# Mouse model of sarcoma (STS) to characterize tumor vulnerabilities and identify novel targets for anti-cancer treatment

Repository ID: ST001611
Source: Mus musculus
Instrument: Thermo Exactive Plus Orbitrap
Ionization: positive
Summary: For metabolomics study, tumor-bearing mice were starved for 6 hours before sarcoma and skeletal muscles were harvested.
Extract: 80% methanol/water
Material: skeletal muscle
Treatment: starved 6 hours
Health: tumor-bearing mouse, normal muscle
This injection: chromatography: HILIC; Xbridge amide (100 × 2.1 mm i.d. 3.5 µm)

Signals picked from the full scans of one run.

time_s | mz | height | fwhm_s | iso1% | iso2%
484 | 160.133 | 5.3e8 | 5 | 8 | -
484 | 161.131 | 2.0e6 | 6 | 8 | -
484 | 113.071 | 1.8e6 | 7 | 7 | -
484 | 198.085 | 1.2e6 | 7 | 6 | -
484 | 319.259 | 8.9e5 | 5 | - | -
484 | 101.060 | 8.9e5 | 7 | - | -
484 | 427.096 | 8.2e5 | 7 | 25 | -
484 | 182.115 | 5.9e5 | 6 | - | -
484 | 115.087 | 5.7e5 | 6 | - | -
486 | 124.025 | 1.2e6 | 17 | 6 | -
486 | 257.090 | 7.7e5 | 11 | - | -
487 | 360.150 | 1.7e6 | 7 | 14 | 2
487 | 140.002 | 7.9e5 | 23 | - | -
491 | 124.025 | 9.3e5 | 10 | - | -
492 | 132.077 | 4.4e7 | 13 | - | -
492 | 156.077 | 1.0e7 | 17 | 6 | -
492 | 162.113 | 2.2e6 | 14 | 7 | -
492 | 203.053 | 1.0e6 | 5 | - | -
492 | 218.114 | 9.8e5 | 5 | - | -
492 | 90.055 | 7.7e5 | 10 | 4 | -
492 | 194.118 | 5.5e5 | 16 | - | -
495 | 270.101 | 1.6e6 | 8 | 9 | 4
497 | 130.098 | 8.8e5 | 10 | - | -
498 | 118.086 | 3.9e6 | 17 | 5 | -
498 | 98.975 | 1.4e6 | 26 | 2 | -
498 | 142.035 | 1.2e6 | 15 | - | -
501 | 184.074 | 8.7e6 | 15 | 5 | 1
502 | 110.071 | 7.6e6 | 7 | 6 | -
502 | 249.096 | 3.6e6 | 6 | 9 | -
502 | 265.070 | 1.0e6 | 6 | - | -
502 | 453.221 | 1.0e6 | 5 | - | -
503 | 227.114 | 1.9e8 | 7 | 10 | -
503 | 210.088 | 7.0e6 | 7 | 10 | -
503 | 467.237 | 2.9e6 | 6 | 22 | -
503 | 228.111 | 2.9e6 | 7 | - | -
503 | 181.109 | 2.0e6 | 7 | 10 | -
503 | 209.104 | 1.3e6 | 6 | 8 | -
505 | 241.130 | 5.4e8 | 7 | 11 | 1
505 | 121.069 | 1.4e7 | 7 | 4 | -
505 | 212.103 | 1.3e7 | 7 | 8 | -
505 | 170.093 | 8.1e6 | 9 | 8 | -
505 | 242.127 | 6.8e6 | 7 | - | -
505 | 481.252 | 4.7e6 | 6 | 21 | 4
505 | 121.570 | 1.5e6 | 7 | - | -
505 | 197.140 | 1.3e6 | 7 | 9 | -
505 | 168.113 | 1.2e6 | 7 | 9 | -
505 | 109.076 | 9.2e5 | 7 | 5 | 47
505 | 224.103 | 7.7e5 | 7 | - | -
505 | 153.066 | 6.2e5 | 7 | 6 | -
505 | 126.103 | 5.7e5 | 7 | 5 | -
505 | 252.114 | 5.4e5 | 7 | - | -
505 | 124.087 | 5.3e5 | 11 | 5 | -
506 | 263.112 | 5.8e6 | 8 | 11 | -
506 | 276.192 | 1.9e6 | 8 | 15 | -
506 | 279.086 | 7.2e5 | 8 | - | -
508 | 522.204 | 2.0e6 | 7 | 21 | -
508 | 176.165 | 1.9e6 | 13 | 10 | -
508 | 104.107 | 9.4e5 | 16 | - | -
508 | 325.113 | 7.8e5 | 7 | - | -
509 | 124.025 | 1.1e6 | 17 | 5 | -
510 | 282.120 | 1.4e6 | 7 | 11 | -
510 | 140.002 | 8.8e5 | 41 | - | -
511 | 132.077 | 1.8e7 | 9 | 4 | -
511 | 137.071 | 4.9e6 | 8 | 7 | -
511 | 130.098 | 1.1e6 | 24 | 6 | 22
512 | 205.119 | 2.3e6 | 7 | 8 | -
521 | 684.256 | 7.6e5 | 7 | 27 | 7
524 | 170.093 | 7.7e5 | 13 | - | -
525 | 165.051 | 7.4e5 | 30 | 5 | 14
528 | 142.035 | 1.7e6 | 26 | 4 | 14
528 | 98.975 | 1.7e6 | 26 | 2 | -
528 | 158.013 | 5.4e5 | 23 | 4 | -
534 | 156.042 | 2.3e6 | 6 | 5 | 7
534 | 160.902 | 2.0e6 | 6 | - | -
535 | 174.896 | 8.1e5 | 7 | - | -
535 | 314.788 | 6.7e5 | 5 | - | -
536 | 94.930 | 1.1e7 | 13 | - | -
536 | 212.852 | 1.8e6 | 22 | - | -
536 | 330.819 | 1.2e6 | 6 | - | -
536 | 96.925 | 1.2e6 | 24 | - | -
536 | 136.934 | 5.6e5 | 13 | - | -
537 | 192.907 | 2.9e6 | 17 | - | -
537 | 220.902 | 9.2e5 | 14 | - | -
537 | 84.911 | 8.9e5 | 6 | - | -
537 | 122.925 | 8.8e5 | 17 | - | -
537 | 318.919 | 6.0e5 | 15 | - | -
537 | 194.905 | 5.9e5 | 17 | - | -
538 | 334.875 | 7.2e5 | 15 | - | -
538 | 332.914 | 6.0e5 | 10 | - | -
540 | 136.940 | 1.3e8 | 15 | 2 | 15
540 | 238.914 | 1.5e6 | 14 | 7 | -
540 | 140.937 | 8.2e5 | 15 | - | -
540 | 630.803 | 7.2e5 | 14 | 15 | 24
541 | 332.895 | 1.2e8 | 12 | 7 | 28
541 | 234.917 | 9.1e7 | 14 | 4 | 22
541 | 528.849 | 3.1e7 | 10 | 11 | 40
541 | 626.826 | 2.5e7 | 9 | 13 | 49
541 | 430.872 | 2.0e7 | 12 | 9 | 37
541 | 724.803 | 5.3e6 | 9 | 15 | 57
541 | 666.761 | 4.0e6 | 12 | 22 | 57
